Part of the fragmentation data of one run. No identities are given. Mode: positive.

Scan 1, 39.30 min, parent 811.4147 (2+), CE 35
666.6064|12; 680.1467|49; 681.0236|14; 722.7216|12; 736.6774|100; 737.4518|28; 788.1606|15; 793.3264|8; 794.0282|6; 801.8366|7; 1066.5560|7; 1164.5707|12; 1165.5295|13; 1222.5443|8

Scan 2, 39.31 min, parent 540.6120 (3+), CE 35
189.4142|31; 254.4638|16; 307.0295|25; 348.4146|10; 381.5659|20; 449.4827|13; 466.4791|24; 471.6331|54; 483.3156|32; 484.2588|22; 486.2088|19; 508.5646|30; 518.4713|100; 522.7886|59

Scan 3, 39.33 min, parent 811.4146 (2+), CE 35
665.8456|7; 666.5620|7; 680.0652|47; 680.9885|7; 723.0770|8; 736.6339|100; 737.5792|15; 788.1562|15; 793.7041|7; 801.7462|6; 1065.5093|6; 1164.5398|15; 1165.5514|10; 1221.5551|7

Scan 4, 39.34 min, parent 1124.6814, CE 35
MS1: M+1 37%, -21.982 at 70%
863.4958|3; 864.5524|3; 898.5483|2; 994.6195|7; 995.6832|6; 1037.7028|3; 1038.6833|3; 1062.7368|2; 1065.6628|83; 1066.6431|100; 1095.6483|3; 1096.7296|5; 1105.7218|21; 1106.6453|28

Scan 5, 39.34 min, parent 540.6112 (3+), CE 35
310.3002|8; 325.2770|6; 327.2772|37; 355.2685|7; 399.1362|7; 426.2009|6; 439.8651|25; 483.2338|29; 497.8993|16; 504.6324|18; 512.5739|14; 523.2219|12; 626.4517|11; 736.3684|100

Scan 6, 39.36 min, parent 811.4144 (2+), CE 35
666.0745|12; 679.7900|24; 680.5032|32; 722.3858|6; 723.0858|8; 736.6218|100; 737.5005|18; 788.1635|20; 789.1146|6; 793.5126|11; 1065.5204|6; 1164.5559|17; 1165.5880|13; 1221.7010|6

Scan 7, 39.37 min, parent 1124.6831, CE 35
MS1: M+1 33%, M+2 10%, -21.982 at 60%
863.5334|3; 864.5675|2; 994.6112|7; 995.6373|8; 1037.6890|3; 1038.6438|4; 1061.6348|2; 1062.6284|2; 1065.6639|81; 1066.6372|100; 1095.6619|3; 1096.6775|4; 1105.6854|18; 1106.6443|24

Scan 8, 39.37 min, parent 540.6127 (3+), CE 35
282.2816|31; 327.1110|23; 379.1399|32; 381.1454|23; 408.4630|100; 410.1674|35; 425.2672|29; 428.2261|40; 482.7750|38; 505.5683|20; 522.3605|36; 523.2943|75; 528.7564|44; 779.1302|29

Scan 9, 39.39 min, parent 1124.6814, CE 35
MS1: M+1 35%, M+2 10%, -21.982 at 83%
863.5629|2; 864.5466|2; 898.5706|2; 899.5721|2; 994.5939|6; 995.6957|7; 1037.6313|3; 1038.7097|3; 1065.6967|88; 1066.6488|100; 1095.6289|4; 1096.6497|4; 1105.6807|23; 1106.6606|25

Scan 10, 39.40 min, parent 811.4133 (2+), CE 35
666.1359|12; 680.1152|47; 681.0336|8; 722.6797|9; 736.6440|100; 737.4233|21; 788.1011|16; 788.9841|6; 793.7297|9; 801.7457|6; 1066.5698|6; 1164.5593|14; 1165.5865|12; 1222.5841|6

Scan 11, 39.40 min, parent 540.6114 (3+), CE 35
197.1567|17; 250.3852|24; 311.4649|13; 337.6971|69; 471.6509|53; 481.1620|36; 495.0941|12; 497.2225|27; 512.4997|25; 513.3689|42; 522.3788|16; 523.2166|28; 524.3143|38; 788.4782|100

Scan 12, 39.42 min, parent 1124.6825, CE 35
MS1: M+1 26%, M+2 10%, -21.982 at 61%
863.4584|2; 864.5092|2; 899.5728|2; 994.5452|5; 995.6501|9; 1037.6447|2; 1038.7546|4; 1065.6300|71; 1066.6492|100; 1067.6479|2; 1095.7373|2; 1096.7543|4; 1105.7622|17; 1106.7148|24

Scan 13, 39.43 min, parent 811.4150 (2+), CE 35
666.2790|17; 679.7954|25; 680.5341|40; 722.7238|14; 736.6638|100; 737.4674|22; 788.1622|15; 793.2506|6; 801.8598|6; 1065.5605|7; 1164.5322|19; 1165.5878|13; 1221.5691|6; 1222.5553|7

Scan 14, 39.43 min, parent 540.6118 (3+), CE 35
207.8916|28; 250.0605|19; 340.0417|33; 341.3013|49; 361.1700|28; 386.3632|18; 479.4192|21; 491.1631|51; 495.5040|25; 496.5566|45; 505.3427|20; 522.1497|100; 522.9902|31; 626.4533|52

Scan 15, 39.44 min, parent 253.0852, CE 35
103.1187|3; 129.0735|5; 151.0744|100; 152.0661|4; 167.0169|5; 167.9857|1; 169.2106|3; 171.1676|2; 197.1152|7; 207.0094|1; 225.1735|11; 235.0910|5; 238.0321|10; 239.2889|4

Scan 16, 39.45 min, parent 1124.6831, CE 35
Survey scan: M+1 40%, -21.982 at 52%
863.5540|2; 864.6511|2; 898.5847|2; 899.5400|2; 994.6396|7; 995.6902|6; 1037.6292|3; 1038.7799|3; 1065.6160|86; 1066.6149|100; 1095.6031|3; 1096.6851|3; 1105.6313|19; 1106.6329|23

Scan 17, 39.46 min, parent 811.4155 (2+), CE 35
666.0918|21; 680.0722|75; 680.9296|16; 722.6955|24; 736.3081|61; 737.0244|100; 788.1573|31; 793.1906|12; 794.1420|9; 1065.5236|9; 1164.4904|21; 1165.5833|21; 1166.5640|9; 1222.6030|8

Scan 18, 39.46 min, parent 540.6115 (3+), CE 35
193.2017|37; 258.3984|19; 327.3648|22; 378.4844|19; 441.3160|21; 483.1581|60; 491.3524|21; 497.9449|35; 511.1136|27; 513.4955|23; 522.6758|95; 523.3703|100; 525.4374|81; 736.1520|95

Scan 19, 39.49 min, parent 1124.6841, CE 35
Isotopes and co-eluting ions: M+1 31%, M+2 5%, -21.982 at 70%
863.5615|1; 864.5085|2; 898.6655|2; 994.5853|7; 995.6600|8; 1037.6719|3; 1038.6788|4; 1062.6960|1; 1065.6860|79; 1066.6655|100; 1095.6250|3; 1096.7543|4; 1105.6840|18; 1106.6592|27

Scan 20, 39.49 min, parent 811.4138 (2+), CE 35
666.1415|12; 680.1432|49; 681.0305|12; 722.6452|13; 727.8553|6; 736.6545|100; 737.5272|24; 788.1578|20; 793.2877|8; 1065.6033|6; 1164.5216|12; 1165.5038|14; 1221.6003|6; 1222.5574|6

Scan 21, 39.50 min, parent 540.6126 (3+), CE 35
205.2646|34; 220.8508|34; 230.0462|58; 243.4791|48; 311.4426|30; 327.1299|100; 392.3648|76; 398.2333|50; 443.1241|32; 447.9744|75; 511.0120|59; 522.6640|80; 523.3055|57; 808.5758|37

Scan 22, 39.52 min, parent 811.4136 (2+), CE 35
666.0931|13; 680.1556|54; 681.0231|7; 722.6411|13; 736.6060|100; 737.4543|19; 788.1677|17; 793.1313|7; 794.0055|6; 1065.4541|8; 1066.4768|5; 1164.5619|15; 1165.5675|12; 1221.6346|6

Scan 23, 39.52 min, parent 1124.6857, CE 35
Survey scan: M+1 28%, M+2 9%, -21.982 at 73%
863.5382|2; 864.6187|2; 898.6066|2; 994.5972|8; 995.6295|5; 1037.6776|3; 1038.7666|3; 1065.6537|100; 1066.6360|87; 1067.4252|2; 1095.6348|3; 1096.7203|4; 1105.6605|21; 1106.6510|22

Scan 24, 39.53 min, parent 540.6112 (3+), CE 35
223.0454|19; 241.4864|13; 255.4147|14; 357.6271|13; 368.1566|36; 409.0930|30; 427.2842|22; 441.0338|77; 449.2811|18; 482.9967|98; 506.1857|17; 522.6146|100; 523.3802|32; 525.2170|14

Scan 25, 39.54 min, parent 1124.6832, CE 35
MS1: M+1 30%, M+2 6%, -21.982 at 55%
863.5771|2; 864.5361|2; 994.5903|5; 995.6653|6; 1037.7052|2; 1038.6627|4; 1062.7939|2; 1065.6965|56; 1066.6785|100; 1067.6118|2; 1095.6987|2; 1096.6753|4; 1105.6454|10; 1106.6351|26

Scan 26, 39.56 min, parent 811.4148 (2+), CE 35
666.0854|12; 679.8132|19; 680.5052|37; 722.7297|11; 736.6928|100; 737.5270|18; 787.8715|7; 788.5566|15; 793.1263|10; 1066.4050|6; 1164.5935|12; 1165.6132|14; 1221.5562|6; 1222.6858|7

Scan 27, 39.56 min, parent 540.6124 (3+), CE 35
214.3573|12; 265.0597|9; 307.2591|9; 314.2101|13; 327.2569|31; 333.3613|15; 380.4052|7; 405.2325|24; 412.3459|12; 415.5312|15; 438.7784|29; 478.9078|34; 522.5340|25; 523.2428|100

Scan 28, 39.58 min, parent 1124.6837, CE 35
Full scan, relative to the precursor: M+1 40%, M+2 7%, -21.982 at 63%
863.5615|2; 864.6459|2; 898.6583|2; 994.5708|7; 995.6184|6; 1037.6838|3; 1038.7321|3; 1065.6766|100; 1066.6346|91; 1067.5703|1; 1095.6665|3; 1096.7014|4; 1105.6917|21; 1106.6891|21

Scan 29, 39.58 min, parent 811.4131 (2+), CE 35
666.4861|8; 680.0895|45; 680.9684|12; 722.6817|13; 736.7034|100; 737.4455|12; 788.1699|16; 788.9887|6; 793.2503|6; 794.1553|5; 1065.5237|6; 1164.5656|13; 1165.5737|9; 1222.6674|5

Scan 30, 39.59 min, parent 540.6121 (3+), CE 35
195.0350|25; 198.2217|14; 228.1783|45; 388.3404|50; 447.4752|26; 504.3253|25; 509.5671|41; 511.3537|13; 522.6013|20; 642.9504|18; 681.6817|22; 728.1675|17; 736.4703|100; 745.5342|12

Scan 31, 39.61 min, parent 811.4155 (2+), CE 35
666.5814|11; 680.1397|50; 681.0856|6; 722.9929|8; 736.6092|100; 737.5059|17; 788.2048|17; 793.3745|7; 801.7817|6; 1065.5520|6; 1066.5146|5; 1164.4882|13; 1165.5560|12; 1221.6155|6

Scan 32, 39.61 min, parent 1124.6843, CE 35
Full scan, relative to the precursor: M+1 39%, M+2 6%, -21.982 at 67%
863.5046|2; 864.4763|2; 898.5314|1; 994.6023|9; 995.6562|6; 1037.5920|4; 1038.6074|4; 1065.6565|100; 1066.6288|94; 1067.5491|2; 1095.6520|4; 1096.6569|3; 1105.6886|23; 1106.6560|25

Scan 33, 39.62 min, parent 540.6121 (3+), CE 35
258.2772|26; 267.2567|63; 327.2262|24; 340.1860|24; 343.2890|29; 379.5291|26; 412.2462|30; 437.4247|43; 441.1003|30; 471.8976|37; 481.2853|33; 522.5334|63; 526.2138|70; 736.2918|100

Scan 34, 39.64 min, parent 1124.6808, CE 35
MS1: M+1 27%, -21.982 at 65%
863.6066|2; 864.5498|2; 898.6012|2; 994.5908|6; 995.5647|6; 1037.6704|3; 1038.6785|4; 1065.6371|73; 1066.6224|100; 1067.5815|2; 1095.6707|3; 1096.7281|3; 1105.7081|16; 1106.6802|23

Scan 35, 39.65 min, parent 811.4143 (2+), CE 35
666.1739|13; 679.7573|19; 680.4536|47; 722.6443|10; 728.0663|9; 736.6888|100; 737.4647|28; 787.9765|8; 788.5931|14; 794.1154|9; 1066.6056|7; 1164.5071|13; 1165.4946|19; 1222.5994|7

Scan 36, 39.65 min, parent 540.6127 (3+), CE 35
237.2473|11; 259.3293|8; 327.3661|6; 359.3541|15; 360.4912|23; 482.1141|32; 485.2126|7; 491.1469|17; 522.6633|10; 523.4709|6; 534.1659|10; 679.7931|21; 736.3755|100; 808.3873|31

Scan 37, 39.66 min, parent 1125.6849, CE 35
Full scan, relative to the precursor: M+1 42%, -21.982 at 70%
864.5768|3; 899.5490|2; 995.6575|8; 996.6382|6; 1038.6536|4; 1039.6327|4; 1063.6476|2; 1065.8198|10; 1066.6270|100; 1067.6189|91; 1096.6454|3; 1097.6530|5; 1106.6110|24; 1107.6509|25

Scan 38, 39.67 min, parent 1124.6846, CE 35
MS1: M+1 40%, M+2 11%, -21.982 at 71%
863.4500|2; 864.5289|2; 994.5779|5; 995.6602|7; 1037.7285|3; 1038.6045|4; 1062.8040|2; 1065.6954|72; 1066.6547|100; 1067.6383|2; 1095.6421|2; 1096.7585|4; 1105.7823|19; 1106.6917|23

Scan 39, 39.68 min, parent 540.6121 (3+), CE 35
241.1402|40; 315.1720|53; 344.0108|71; 443.6058|30; 449.4792|37; 453.5678|40; 460.3122|47; 478.7001|32; 481.6594|54; 483.4864|80; 509.1913|56; 522.3994|100; 523.1595|54; 745.0986|53

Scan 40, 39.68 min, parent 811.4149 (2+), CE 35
666.0980|17; 679.8307|35; 680.5198|41; 722.6992|16; 736.3110|74; 737.0242|100; 787.8434|10; 788.5752|23; 793.1789|8; 801.7999|10; 1065.4832|9; 1164.6267|21; 1165.6570|15; 1221.6444|9

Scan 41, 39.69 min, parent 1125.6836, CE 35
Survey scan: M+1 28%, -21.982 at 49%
864.4705|3; 865.5432|2; 899.6436|2; 900.6514|2; 995.6025|7; 996.6169|8; 1038.5898|4; 1039.6956|4; 1066.6268|100; 1067.5994|97; 1096.6047|4; 1097.6462|4; 1106.6476|22; 1107.6470|25

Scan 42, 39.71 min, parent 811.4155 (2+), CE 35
666.1667|12; 679.7856|18; 680.4633|38; 722.3500|6; 722.9954|10; 736.6525|100; 737.4758|23; 788.1633|16; 793.6527|11; 1065.4910|6; 1164.5459|15; 1165.5453|12; 1221.5908|6; 1222.5927|6

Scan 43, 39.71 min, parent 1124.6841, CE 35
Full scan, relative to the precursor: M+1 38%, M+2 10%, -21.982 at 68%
863.4780|1; 864.5508|2; 994.6826|5; 995.7220|7; 1037.7288|2; 1038.7300|4; 1062.8795|2; 1065.6670|41; 1066.6194|100; 1067.7300|1; 1095.6748|1; 1096.7516|4; 1105.7732|10; 1106.6584|24

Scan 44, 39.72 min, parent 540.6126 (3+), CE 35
232.5469|27; 279.0352|17; 327.3415|100; 380.1749|71; 408.3075|32; 413.2584|22; 414.8079|32; 430.3771|64; 433.7256|17; 451.3466|17; 482.3143|34; 505.8256|60; 512.2733|20; 522.5123|26

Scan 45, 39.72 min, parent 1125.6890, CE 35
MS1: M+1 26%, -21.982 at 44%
864.5184|2; 865.5717|2; 899.6633|2; 995.6422|8; 996.6323|7; 1038.6160|3; 1039.5764|4; 1066.1416|27; 1066.8909|100; 1067.7058|90; 1096.6262|3; 1097.7445|4; 1106.6654|23; 1107.6975|30

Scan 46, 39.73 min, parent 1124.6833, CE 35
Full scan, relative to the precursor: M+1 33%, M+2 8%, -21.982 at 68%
863.5533|3; 864.4935|2; 898.5703|2; 994.6206|8; 995.6652|6; 1037.6887|4; 1038.6653|4; 1062.7246|2; 1065.6749|100; 1066.6368|94; 1095.6553|4; 1096.7449|4; 1105.6968|22; 1106.6378|24

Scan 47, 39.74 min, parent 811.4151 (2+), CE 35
666.1372|22; 680.1132|73; 680.9404|15; 722.6777|22; 736.3427|73; 737.0223|100; 788.0845|26; 793.1880|7; 1065.4318|7; 1066.4816|8; 1164.5902|22; 1165.5514|17; 1221.5663|9; 1222.5769|7

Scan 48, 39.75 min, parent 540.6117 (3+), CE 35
247.1313|16; 318.1612|28; 327.2291|80; 367.0379|48; 387.2686|29; 399.2625|54; 427.2147|38; 445.1064|22; 450.2740|16; 466.4119|44; 477.3016|51; 508.2558|21; 512.4467|18; 736.3983|100

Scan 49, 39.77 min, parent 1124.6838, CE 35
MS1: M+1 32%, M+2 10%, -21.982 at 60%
863.5068|2; 864.5599|2; 898.5609|2; 899.4921|2; 994.5659|7; 995.6396|7; 1037.7131|3; 1038.7062|4; 1065.6870|94; 1066.6576|100; 1095.6155|4; 1096.6971|3; 1105.6863|22; 1106.6655|25

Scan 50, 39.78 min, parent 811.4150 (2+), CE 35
665.8273|7; 666.5400|7; 680.1411|45; 680.9858|9; 722.6982|13; 736.6198|100; 737.4556|20; 788.1221|16; 788.9698|6; 793.5323|8; 1065.4822|7; 1164.5270|15; 1165.5720|10; 1221.5601|6

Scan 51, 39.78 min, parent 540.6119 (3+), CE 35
187.4240|81; 255.4534|59; 327.2606|44; 419.0547|32; 467.0431|100; 483.0411|36; 489.5450|38; 491.3475|61; 494.0678|37; 497.4091|42; 512.0260|45; 522.5953|73; 523.4170|33; 736.6174|47

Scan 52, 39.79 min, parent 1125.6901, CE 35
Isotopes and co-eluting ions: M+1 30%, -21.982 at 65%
864.5546|2; 865.6117|2; 900.5928|2; 995.6414|7; 996.6091|8; 1038.6609|3; 1039.6815|5; 1066.1326|21; 1066.8882|98; 1067.7278|100; 1096.7471|3; 1097.7664|5; 1106.6675|19; 1107.6924|34

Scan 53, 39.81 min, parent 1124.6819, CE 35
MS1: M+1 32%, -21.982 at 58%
863.5612|2; 864.5021|2; 994.5720|5; 995.6819|7; 1037.6472|2; 1038.6938|4; 1062.7303|2; 1065.7092|65; 1066.6664|100; 1067.6289|2; 1095.6832|2; 1096.7427|3; 1105.6372|13; 1106.6520|27

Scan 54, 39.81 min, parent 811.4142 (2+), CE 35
665.8573|9; 666.5732|13; 680.1861|49; 681.1415|15; 722.7315|14; 736.6574|100; 737.4973|26; 788.2217|18; 788.9929|10; 793.6321|9; 1066.5632|7; 1164.4990|11; 1165.5759|19; 1222.5635|7

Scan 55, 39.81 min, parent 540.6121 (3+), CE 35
215.3729|43; 249.4160|28; 313.4279|31; 327.0934|72; 359.8143|30; 383.5391|23; 403.1194|40; 425.4720|27; 482.6439|80; 494.1625|23; 505.7480|63; 522.2931|98; 523.2032|100; 736.6447|76

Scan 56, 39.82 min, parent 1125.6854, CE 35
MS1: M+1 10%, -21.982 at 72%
864.4999|3; 899.5298|2; 995.5225|6; 996.7032|6; 1038.7446|2; 1039.6613|4; 1062.6938|1; 1063.8291|2; 1066.6201|78; 1067.6561|100; 1096.6172|2; 1097.7441|4; 1106.6898|15; 1107.7131|24

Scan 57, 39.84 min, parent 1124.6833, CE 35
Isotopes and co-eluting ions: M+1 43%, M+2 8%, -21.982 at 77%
863.5759|2; 864.6154|3; 898.5968|2; 949.6820|1; 994.6003|7; 995.6837|7; 1037.5974|3; 1038.7004|4; 1065.6111|70; 1066.6301|100; 1095.6407|3; 1096.7322|4; 1105.6445|16; 1106.6221|26

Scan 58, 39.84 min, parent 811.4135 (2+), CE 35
666.1542|14; 679.8380|24; 680.4809|32; 722.6828|12; 727.7393|5; 736.6192|100; 737.5756|16; 787.8004|7; 788.5564|14; 793.4089|6; 1065.4802|6; 1164.5564|13; 1165.5376|12; 1221.5945|6

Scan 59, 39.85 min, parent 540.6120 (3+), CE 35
179.0528|29; 225.9962|33; 265.0896|28; 300.6190|27; 321.0309|47; 406.2166|68; 412.3389|32; 439.8476|46; 474.4285|70; 496.3867|35; 512.3597|100; 522.6523|51; 626.4454|57; 809.3638|36

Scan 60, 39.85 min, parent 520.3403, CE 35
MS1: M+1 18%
184.0701|37; 502.3857|100

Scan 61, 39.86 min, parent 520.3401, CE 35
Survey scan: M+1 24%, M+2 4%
184.0346|37; 502.3525|100

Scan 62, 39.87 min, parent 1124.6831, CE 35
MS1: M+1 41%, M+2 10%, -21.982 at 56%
863.6708|2; 864.5726|1; 898.5272|2; 899.5756|2; 994.7059|6; 995.6921|7; 1037.7213|4; 1038.6904|4; 1065.6998|100; 1066.6311|98; 1095.7346|4; 1096.8180|4; 1105.7159|24; 1106.6644|25

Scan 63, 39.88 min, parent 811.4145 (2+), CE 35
666.0853|12; 680.1180|43; 680.9637|12; 723.0451|10; 736.6678|100; 737.4631|19; 788.2702|17; 789.0842|5; 793.2237|7; 1065.5573|7; 1066.5502|6; 1164.5679|12; 1165.5840|15; 1222.6074|5

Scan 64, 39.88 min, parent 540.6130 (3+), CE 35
232.2243|100; 326.4287|19; 329.9888|51; 336.3616|19; 341.4180|26; 369.3176|45; 381.2270|42; 413.3846|21; 451.4489|23; 497.1384|38; 504.5341|18; 512.4197|26; 522.2840|22; 740.0121|46

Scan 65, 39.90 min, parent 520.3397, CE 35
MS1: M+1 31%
184.0627|36; 502.3453|100

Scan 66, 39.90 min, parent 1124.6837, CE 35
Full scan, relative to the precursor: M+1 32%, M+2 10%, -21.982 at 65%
863.4335|2; 864.5706|2; 899.5155|2; 994.6083|6; 995.6112|8; 1037.6023|2; 1038.5800|4; 1062.7812|2; 1065.6517|71; 1066.5986|100; 1095.6310|2; 1096.5728|3; 1105.6255|17; 1106.6194|26

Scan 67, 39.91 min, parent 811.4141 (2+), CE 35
666.1135|18; 680.1152|76; 680.9993|20; 722.7576|22; 723.4352|8; 736.3433|57; 737.0096|100; 788.1907|29; 793.1930|14; 1065.4774|11; 1066.4854|9; 1164.4841|21; 1165.5425|22; 1221.5796|10

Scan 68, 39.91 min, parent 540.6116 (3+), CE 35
200.1889|22; 289.0445|20; 379.1454|69; 400.7667|48; 449.2544|18; 450.8823|32; 483.5310|20; 491.1718|23; 498.4163|23; 502.7870|30; 504.5831|33; 512.5789|32; 522.1855|75; 523.5377|100

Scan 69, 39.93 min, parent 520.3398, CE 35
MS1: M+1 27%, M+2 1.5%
184.1558|32; 502.3680|100

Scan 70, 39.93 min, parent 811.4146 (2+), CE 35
665.7704|8; 666.5134|7; 680.0967|52; 680.9881|8; 722.6014|11; 728.0426|5; 736.6176|100; 737.4811|10; 788.1714|16; 793.5471|7; 1065.4619|7; 1164.5548|16; 1165.5994|10; 1221.5972|6

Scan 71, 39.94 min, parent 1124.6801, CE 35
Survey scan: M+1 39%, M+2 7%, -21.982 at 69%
863.4626|3; 864.5352|1; 898.6300|2; 994.5707|8; 995.6644|6; 1037.6143|3; 1038.6431|4; 1061.6167|1; 1065.7057|100; 1066.6226|92; 1095.6760|4; 1096.7607|4; 1105.7212|23; 1106.6416|23

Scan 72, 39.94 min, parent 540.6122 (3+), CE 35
309.1233|31; 380.2045|13; 433.5344|33; 448.1022|55; 481.6515|37; 489.7599|23; 505.5452|13; 512.3837|27; 519.3837|14; 522.2867|100; 522.9590|24; 523.6481|38; 526.1776|18; 736.2861|62

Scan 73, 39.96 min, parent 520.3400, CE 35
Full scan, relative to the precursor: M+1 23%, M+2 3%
184.1161|36; 502.3771|100

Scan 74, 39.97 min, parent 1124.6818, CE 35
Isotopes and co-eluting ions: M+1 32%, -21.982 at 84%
863.5588|3; 864.6118|2; 898.5642|2; 994.5841|8; 995.5917|7; 1037.6438|4; 1038.7568|4; 1062.6855|2; 1065.6869|100; 1066.6459|90; 1095.6360|3; 1096.6779|4; 1105.6956|22; 1106.6884|23

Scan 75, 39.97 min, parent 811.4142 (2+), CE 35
666.1403|10; 680.0759|52; 681.0148|10; 722.5743|13; 727.7145|6; 736.6057|100; 737.4673|20; 787.8567|12; 788.5144|15; 801.7134|6; 1065.4233|8; 1164.5994|16; 1165.5892|13; 1221.4945|6

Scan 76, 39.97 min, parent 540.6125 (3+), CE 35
327.3997|2; 453.6390|3; 456.2615|2; 491.3459|10; 498.2159|4; 504.0396|2; 509.7140|3; 523.4783|2; 525.6556|3; 582.9984|3; 680.2357|3; 736.6075|100; 808.5473|2; 995.5420|2

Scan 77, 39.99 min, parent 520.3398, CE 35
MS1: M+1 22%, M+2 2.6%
184.0582|35; 502.3196|100

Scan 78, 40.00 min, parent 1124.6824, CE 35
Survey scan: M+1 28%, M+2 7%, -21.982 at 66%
863.4792|2; 864.4863|2; 898.5853|2; 994.5277|6; 995.5563|8; 1037.6958|3; 1038.6230|5; 1062.6300|2; 1065.6962|89; 1066.6313|100; 1095.6281|3; 1096.7375|4; 1105.6584|21; 1106.6810|28

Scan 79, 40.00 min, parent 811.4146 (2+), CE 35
665.8209|6; 666.4675|7; 680.0935|45; 680.9631|8; 722.5733|11; 736.5900|100; 737.4755|20; 788.0901|20; 788.9367|5; 793.2346|8; 1065.4788|8; 1066.4490|5; 1164.4497|15; 1165.5908|13

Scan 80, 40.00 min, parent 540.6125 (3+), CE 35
172.1375|29; 232.0905|18; 284.1891|29; 289.2575|35; 303.2113|31; 327.0573|29; 361.2920|30; 366.0519|18; 407.2421|17; 448.0020|24; 498.0842|21; 502.4903|20; 642.3624|100; 736.3827|61

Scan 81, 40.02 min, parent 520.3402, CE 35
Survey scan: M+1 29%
184.1021|35; 502.3525|100

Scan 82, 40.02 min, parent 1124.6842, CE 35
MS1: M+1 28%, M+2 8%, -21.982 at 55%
863.4868|2; 864.5388|2; 898.5052|2; 994.5095|7; 995.6655|6; 1037.6451|3; 1038.6421|4; 1062.7679|1; 1065.6862|100; 1066.6346|92; 1095.6157|4; 1096.6815|4; 1105.6475|24; 1106.6711|23

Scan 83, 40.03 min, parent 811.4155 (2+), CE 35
665.9042|6; 666.5660|8; 680.0873|51; 681.0258|9; 722.6471|9; 736.6138|100; 737.4822|21; 787.8046|6; 788.5266|14; 801.6747|5; 1065.4780|7; 1164.5139|12; 1165.5959|13; 1221.6378|5

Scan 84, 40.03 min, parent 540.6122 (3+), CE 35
199.2165|24; 242.0894|27; 332.4224|58; 448.1858|34; 464.3350|26; 477.3315|21; 484.7372|29; 485.4022|17; 496.6846|40; 522.3622|32; 523.6476|100; 529.4641|17; 578.4271|19; 736.3107|36

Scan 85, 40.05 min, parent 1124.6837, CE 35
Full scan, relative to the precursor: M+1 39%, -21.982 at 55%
863.3810|2; 864.3419|2; 994.6185|4; 995.6150|6; 1037.6321|2; 1038.6852|4; 1062.7026|1; 1065.6602|55; 1066.6189|100; 1067.6847|1; 1095.7003|2; 1096.6718|3; 1105.6595|11; 1106.7504|23

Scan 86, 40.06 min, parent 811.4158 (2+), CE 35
665.8001|6; 666.5565|10; 680.1379|46; 681.0218|9; 722.6567|14; 736.6237|100; 737.5476|15; 787.8591|11; 788.5581|12; 793.1366|6; 1065.4741|6; 1164.5841|15; 1165.5961|14; 1221.5222|7

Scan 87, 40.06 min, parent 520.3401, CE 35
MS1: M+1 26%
184.1683|32; 502.3454|100

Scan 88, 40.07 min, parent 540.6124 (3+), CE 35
195.2205|39; 240.3631|30; 308.1779|33; 327.3890|42; 328.3001|45; 351.1622|60; 390.1559|32; 402.4448|34; 436.4786|38; 441.3910|32; 467.3314|82; 479.8273|28; 512.2454|100; 522.4711|90

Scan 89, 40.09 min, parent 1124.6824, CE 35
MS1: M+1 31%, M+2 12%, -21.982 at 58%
863.4833|2; 864.5190|2; 898.5464|2; 994.5713|7; 995.5968|6; 1037.6572|3; 1038.7046|3; 1062.7634|1; 1065.6968|100; 1066.6504|88; 1095.6476|3; 1096.6837|3; 1105.6644|22; 1106.6852|22

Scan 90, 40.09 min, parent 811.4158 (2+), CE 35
666.0838|13; 679.8180|23; 680.4893|31; 722.3920|8; 723.0867|9; 727.8638|6; 736.6063|100; 737.4682|18; 787.8593|11; 788.5916|11; 793.1651|7; 1065.4529|8; 1164.5564|19; 1165.5747|11

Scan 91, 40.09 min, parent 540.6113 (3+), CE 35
207.2749|26; 332.0916|38; 354.5336|20; 390.1306|19; 430.3693|31; 497.4557|42; 498.5362|20; 512.5191|100; 522.5531|97; 523.2681|27; 671.4931|70; 680.0651|26; 736.2238|42; 808.3849|37

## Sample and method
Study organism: Brassica oleracea var. capitata
MS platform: LTQ-FT (Thermo Fisher Scientific)
Sample: cultivar: YR Tenkuu; organism: Brassica oleracea var. capitata; tissue: leaf
Data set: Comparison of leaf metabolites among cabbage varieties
